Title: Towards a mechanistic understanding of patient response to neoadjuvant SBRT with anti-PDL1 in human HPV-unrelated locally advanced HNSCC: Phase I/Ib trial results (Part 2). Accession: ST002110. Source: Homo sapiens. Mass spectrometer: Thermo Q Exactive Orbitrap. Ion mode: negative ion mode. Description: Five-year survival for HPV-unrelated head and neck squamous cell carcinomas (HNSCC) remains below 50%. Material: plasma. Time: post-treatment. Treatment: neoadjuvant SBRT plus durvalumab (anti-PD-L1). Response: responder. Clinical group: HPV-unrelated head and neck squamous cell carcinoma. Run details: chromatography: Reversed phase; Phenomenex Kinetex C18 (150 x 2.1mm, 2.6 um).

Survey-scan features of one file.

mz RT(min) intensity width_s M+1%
190.048 0.90 3.2e4 8 -
195.065 0.90 2.1e4 6 -
314.032 0.90 1.7e4 8 -
294.003 0.90 1.5e4 6 -
159.065 0.90 1.5e4 10 -
196.935 0.90 1.3e4 8 -
118.941 0.90 1.1e4 11 -
268.077 0.90 8.8e3 4 -
184.937 0.91 1.3e4 10 -
210.020 0.91 1.2e4 6 -
472.886 0.91 1.1e4 3 -
124.014 0.92 5.5e4 37 -
147.030 0.92 1.6e4 29 -
674.737 0.93 2.1e4 5 -
740.708 0.93 1.5e4 5 -
123.030 0.93 1.0e4 50 -
696.745 0.94 2.1e5 10 14
634.744 0.94 1.9e5 10 13
234.024 0.94 1.7e5 8 -
253.809 0.94 1.4e5 54 -
84.008 0.94 1.0e5 54 -
135.893 0.94 9.5e4 10 -
90.970 0.94 8.8e4 9 -
316.010 0.94 5.4e4 8 -
132.899 0.94 4.2e4 10 -
226.830 0.94 3.6e4 19 -
161.893 0.94 3.3e4 50 -
656.726 0.94 3.1e4 7 -
131.070 0.94 3.0e4 11 -
137.891 0.94 2.9e4 11 -
254.010 0.94 2.8e4 8 -
158.892 0.94 2.7e4 58 -
692.703 0.94 2.5e4 7 -
718.729 0.94 2.4e4 5 -
261.942 0.94 2.3e4 28 -
826.771 0.94 2.0e4 6 -
156.942 0.94 2.0e4 10 -
203.947 0.94 1.9e4 14 -
248.934 0.94 1.9e4 19 -
98.954 0.94 1.9e4 7 -
156.920 0.94 1.8e4 12 -
716.747 0.94 1.8e4 10 -
303.952 0.94 1.8e4 30 -
291.984 0.94 1.7e4 7 -
88.011 0.94 1.6e4 12 -
131.035 0.94 1.6e4 18 -
321.998 0.94 1.4e4 7 -
83.000 0.94 1.4e4 39 -
95.979 0.94 1.4e4 18 -
204.944 0.94 1.3e4 38 -
115.002 0.94 1.3e4 13 -
116.948 0.94 1.2e4 23 -
131.045 0.94 1.1e4 7 -
118.898 0.94 1.1e4 5 -
703.734 0.94 1.1e4 2 -
268.959 0.94 1.0e4 11 -
159.030 0.94 9.8e3 7 -
694.700 0.94 9.6e3 3 -
85.998 0.94 9.4e3 7 -
162.892 0.94 7.9e4 56 -
76.968 0.94 1.7e4 19 -
166.896 0.94 1.4e4 10 -
89.013 0.94 1.3e4 54 -
147.066 0.94 1.1e4 9 -
158.955 0.94 1.0e4 8 -
80.024 0.94 9.5e3 5 -
159.893 0.96 5.0e4 56 -
112.998 0.96 1.8e4 10 -
138.909 0.96 1.3e4 10 -
150.888 0.96 1.3e4 10 -
119.033 0.96 1.1e4 5 -
121.003 0.96 9.2e3 9 -
228.031 0.96 9.0e3 5 -
96.976 0.96 8.5e3 4 -
465.064 0.96 8.3e4 6 19
300.016 0.96 6.9e4 8 -
295.807 0.96 4.7e4 54 -
120.019 0.96 4.0e4 51 -
359.941 0.96 2.4e4 6 -
462.842 0.96 2.1e4 10 -
136.014 0.96 1.8e4 52 -
92.032 0.96 1.3e4 49 -
114.038 0.96 1.1e4 6 -
316.922 0.96 8.4e3 4 -
118.003 0.97 2.3e4 14 -
135.019 0.97 1.8e4 52 -
161.011 0.97 1.5e4 32 -
132.019 0.97 1.2e4 51 -
331.954 0.98 1.2e5 6 13
134.972 0.98 2.5e4 2 -
867.780 0.98 1.6e4 6 -
144.055 0.98 8.5e3 8 -
72.992 0.98 7.5e4 54 -
93.008 0.98 5.7e4 56 -
845.798 0.98 3.6e4 7 -
159.014 0.98 3.5e4 10 -
94.003 0.98 3.1e4 34 -
235.027 0.98 1.4e4 7 -
139.014 0.98 1.0e4 45 -
98.011 0.98 9.8e3 4 -
142.025 0.98 8.4e3 4 -
91.029 0.99 1.9e5 5 -
112.003 0.99 1.7e4 52 -
74.992 0.99 1.3e4 9 -
124.998 0.99 1.0e4 3 -
132.943 0.99 7.9e3 3 -
117.003 1.00 2.0e4 14 -
149.034 1.00 9.1e3 5 -
197.067 1.01 6.8e3 2 -
187.009 1.02 1.9e5 13 -
670.721 1.02 1.2e5 10 -
198.839 1.02 1.2e5 39 -
201.025 1.02 9.8e4 13 -
144.998 1.02 6.8e4 12 -
730.699 1.02 3.8e4 3 -
102.987 1.02 3.2e4 11 -
712.687 1.02 2.9e4 3 -
202.949 1.02 2.4e4 18 -
200.836 1.02 1.8e4 19 -
76.002 1.02 1.6e4 52 -
652.742 1.02 1.3e4 6 -
289.937 1.02 1.2e4 3 -
168.998 1.02 1.1e4 12 -
154.025 1.02 1.0e4 7 -
734.694 1.02 9.4e3 4 -
87.027 1.02 9.3e3 3 -
192.958 1.02 7.7e3 2 -
267.073 1.03 1.5e5 3 -
276.798 1.03 1.2e5 10 -
702.732 1.03 6.1e4 10 -
710.736 1.03 5.7e4 7 -
650.710 1.03 4.1e4 5 -
194.891 1.03 2.4e4 3 -
518.855 1.03 2.0e4 4 -
740.758 1.03 1.9e4 3 -
481.886 1.03 1.6e4 3 -
732.720 1.03 1.5e4 10 -
752.679 1.03 9.7e3 4 -
697.717 1.03 9.7e3 2 -
740.674 1.03 1.9e4 2 -
218.959 1.03 9.5e3 43 -
312.948 1.04 1.9e5 3 10
458.871 1.04 1.7e5 4 11
586.783 1.04 9.4e4 3 14
694.766 1.04 5.6e4 10 -
502.860 1.04 5.5e4 3 -
400.865 1.04 5.4e4 3 -
756.736 1.04 4.2e4 3 -
474.865 1.04 3.9e4 3 -
648.739 1.04 3.7e4 4 -
726.742 1.04 2.6e4 3 -
456.855 1.04 2.6e4 3 -
189.006 1.04 2.4e4 12 -
764.701 1.04 1.9e4 3 -
718.697 1.04 1.3e4 4 -
145.999 1.04 9.0e3 11 -
196.842 1.05 1.6e5 14 -
612.762 1.05 9.0e4 3 12
486.865 1.05 8.9e4 3 -
696.715 1.05 7.9e4 3 -
742.720 1.05 7.4e4 3 -
672.719 1.05 3.3e4 9 -
748.736 1.05 2.1e4 3 -
188.009 1.05 2.1e4 12 -
203.022 1.05 1.9e4 10 -
358.953 1.05 1.8e4 4 -
686.687 1.05 1.8e4 3 -
202.025 1.05 1.6e4 9 -
671.724 1.05 1.4e4 8 -
842.735 1.05 1.3e4 2 -
668.720 1.05 1.3e4 3 -
232.975 1.05 1.2e4 8 -
338.769 1.05 1.1e4 2 -
778.717 1.05 1.1e4 2 -
146.996 1.05 1.1e4 18 -
159.938 1.05 1.0e4 4 -
80.024 1.05 1.0e4 42 -
176.949 1.05 9.5e3 6 -
184.863 1.05 9.0e3 8 -
158.938 1.05 7.5e3 4 -
220.995 1.05 1.0e4 4 -
161.947 1.06 9.9e3 22 -
119.033 1.06 9.7e3 4 -
94.040 1.06 8.0e3 4 -
246.977 1.07 2.0e4 17 -
222.976 1.07 1.2e4 14 -
262.939 1.07 8.0e3 8 -
228.964 1.07 2.4e4 20 -
192.958 1.07 9.6e3 21 -
268.959 1.07 7.7e3 2 -
204.919 1.07 7.3e3 6 -
176.983 1.07 7.1e3 5 -
162.967 1.08 3.8e4 42 -
108.936 1.08 1.7e4 16 -
240.981 1.08 1.4e4 13 -
184.976 1.08 1.2e4 17 -
184.937 1.08 8.5e3 5 -
204.991 1.08 7.1e3 8 -
152.944 1.08 6.7e3 6 -
158.977 1.09 2.0e5 18 -
